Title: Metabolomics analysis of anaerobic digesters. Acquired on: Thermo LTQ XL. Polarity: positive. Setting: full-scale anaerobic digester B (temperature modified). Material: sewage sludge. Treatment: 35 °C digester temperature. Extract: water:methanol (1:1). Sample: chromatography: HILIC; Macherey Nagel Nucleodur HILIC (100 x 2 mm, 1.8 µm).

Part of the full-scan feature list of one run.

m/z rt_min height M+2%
319.136 9.27 2.5e4 -
279.159 9.27 2.0e4 -
686.347 9.27 1.8e4 -
247.166 9.27 1.4e4 -
60.057 9.27 1.2e4 -
179.048 9.29 6.8e4 -
268.097 9.29 4.8e4 -
665.419 9.29 3.3e4 -
286.132 9.29 1.4e4 -
166.113 9.29 1.1e4 -
286.044 9.29 1.0e4 -
354.907 9.29 9.2e3 -
120.966 9.30 7.4e4 -
158.996 9.30 5.9e4 -
222.005 9.30 1.6e4 -
708.362 9.30 1.4e4 -
324.061 9.30 1.3e4 -
278.921 9.30 1.1e4 -
294.894 9.30 9.2e3 -
192.141 9.32 1.3e5 -
268.103 9.32 4.3e4 -
675.884 9.32 2.4e4 -
687.935 9.32 1.9e4 -
478.974 9.32 1.6e4 -
297.991 9.32 1.4e4 -
241.049 9.32 9.2e3 -
309.018 9.32 8.7e3 -
180.978 9.33 4.3e4 -
665.921 9.33 2.4e4 -
289.112 9.33 1.7e4 -
136.940 9.35 7.5e4 -
219.017 9.35 6.6e4 -
164.114 9.35 3.6e4 -
81.988 9.35 3.5e4 -
255.939 9.35 1.1e4 -
363.162 9.36 1.4e4 -
651.905 9.36 1.4e4 -
243.287 9.36 1.2e4 -
75.100 9.36 9.4e3 -
346.051 9.36 8.4e3 -
297.965 9.38 1.8e4 -
661.868 9.38 1.6e4 -
379.136 9.38 1.5e4 -
196.918 9.38 1.5e4 -
650.320 9.38 1.2e4 -
672.835 9.38 9.7e3 -
60.044 9.39 3.0e5 -
287.036 9.39 8.4e4 -
178.125 9.39 4.8e4 -
304.063 9.39 2.3e4 -
324.992 9.39 1.1e4 -
286.084 9.39 1.1e4 -
96.921 9.39 1.1e4 -
237.944 9.41 2.8e4 -
217.004 9.41 1.3e4 -
676.385 9.41 1.3e4 -
138.938 9.41 1.3e4 -
253.939 9.41 1.1e4 -
720.912 9.41 9.8e3 -
651.404 9.42 2.2e4 -
164.102 9.42 1.9e4 -
270.093 9.42 1.4e4 -
146.099 9.42 1.1e4 -
223.074 9.43 2.6e4 -
673.919 9.43 1.5e4 -
464.298 9.43 1.2e4 -
170.128 9.45 7.8e4 -
326.067 9.45 6.0e4 -
219.134 9.45 3.2e4 -
286.098 9.45 2.3e4 -
478.975 9.45 1.7e4 -
423.162 9.45 1.6e4 -
117.113 9.45 1.0e4 -
705.896 9.45 8.6e3 -
687.431 9.46 2.6e4 -
697.897 9.46 2.5e4 -
719.910 9.46 2.0e4 -
240.999 9.46 1.8e4 -
305.087 9.46 1.5e4 -
184.045 9.46 1.2e4 -
315.031 9.46 1.2e4 -
394.231 9.46 1.0e4 -
74.096 9.48 3.2e5 -
60.044 9.48 3.1e5 -
325.073 9.48 7.4e4 -
224.069 9.48 1.9e4 -
105.042 9.48 1.6e4 -
267.171 9.48 1.0e4 -
316.960 9.48 9.1e3 -
684.383 9.48 9.0e3 -
218.033 9.49 3.4e4 -
673.417 9.49 1.7e4 -
730.376 9.49 1.5e4 -
484.306 9.49 1.4e4 -
407.188 9.49 1.1e4 -
104.106 9.49 1.0e4 -
458.635 9.49 8.7e3 -
269.102 9.51 8.7e3 -
88.075 9.52 2.5e5 -
695.429 9.52 1.4e4 -
77.071 9.52 1.1e4 -
286.080 9.52 8.4e3 -
683.881 9.54 1.3e4 -
140.001 9.55 1.3e5 -
164.103 9.55 2.6e4 -
430.302 9.55 2.5e4 -
60.044 9.57 3.1e5 -
164.107 9.57 5.1e4 -
104.992 9.57 3.4e4 -
183.047 9.57 1.8e4 -
158.985 9.57 8.5e3 -
74.096 9.58 3.4e5 -
146.094 9.58 2.1e4 -
479.309 9.58 2.0e4 -
720.413 9.58 1.3e4 -
278.955 9.58 1.1e4 -
464.633 9.58 9.4e3 -
165.109 9.60 2.3e5 -
158.012 9.60 3.1e4 -
343.003 9.60 1.5e4 -
305.047 9.61 9.2e4 -
203.139 9.61 5.2e4 -
164.106 9.61 4.4e4 -
709.446 9.61 2.7e4 -
316.063 9.61 2.4e4 -
370.014 9.61 2.4e4 -
214.083 9.61 1.6e4 -
274.176 9.61 1.3e4 -
220.075 9.61 1.1e4 -
286.090 9.61 1.0e4 -
268.082 9.61 8.2e3 -
325.072 9.63 7.5e4 -
101.071 9.64 2.9e4 -
493.650 9.64 1.8e4 -
72.080 9.64 1.8e4 -
717.444 9.64 1.4e4 -
204.016 9.64 8.6e3 -
684.384 9.64 8.6e3 -
199.039 9.66 2.8e4 -
145.108 9.66 2.7e4 -
260.160 9.66 2.0e4 -
731.459 9.66 2.0e4 -
166.113 9.66 1.5e4 -
211.505 9.66 1.4e4 -
286.092 9.66 1.2e4 -
332.058 9.67 2.8e5 -
88.075 9.67 2.6e5 -
286.106 9.67 5.3e4 -
334.054 9.67 3.1e4 -
354.039 9.67 1.8e4 -
306.263 9.67 9.3e3 -
182.031 9.67 8.9e3 -
286.120 9.69 7.3e4 -
178.125 9.69 5.3e4 -
322.073 9.69 4.9e4 -
349.084 9.69 3.4e4 -
310.092 9.69 2.8e4 -
124.087 9.69 1.5e4 -
324.062 9.69 1.3e4 -
695.931 9.69 1.2e4 -
123.091 9.70 1.3e5 -
286.107 9.70 7.4e4 -
224.069 9.70 3.3e4 -
246.206 9.70 2.0e4 -
493.984 9.70 1.9e4 -
212.086 9.72 3.1e4 -
333.061 9.72 2.0e4 -
741.923 9.72 1.7e4 -
222.152 9.72 1.6e4 -
205.118 9.72 1.3e4 -
763.937 9.72 1.3e4 -
260.044 9.73 1.9e4 -
290.106 9.73 1.4e4 -
498.982 9.73 1.3e4 -
727.908 9.73 1.2e4 -
484.641 9.73 1.2e4 -
500.627 9.73 1.2e4 -
705.895 9.73 8.4e3 -
594.204 9.73 8.4e3 -
731.960 9.75 1.6e4 -
326.068 9.76 5.9e4 -
81.988 9.76 2.7e4 -
118.086 9.78 3.4e5 -
523.000 9.78 2.4e4 -
515.301 9.78 1.5e4 -
255.600 9.78 8.5e3 -
60.044 9.79 3.1e5 -
325.073 9.79 6.9e4 -
326.064 9.79 3.5e4 -
309.098 9.79 3.5e4 -
189.123 9.79 2.8e4 -
197.059 9.79 2.8e4 -
508.325 9.79 2.2e4 -
269.100 9.79 1.7e4 -
775.484 9.79 1.3e4 -
324.060 9.79 1.2e4 -
458.636 9.79 1.2e4 -
513.991 9.79 1.1e4 -
484.307 9.79 8.7e3 -
74.096 9.81 3.2e5 -
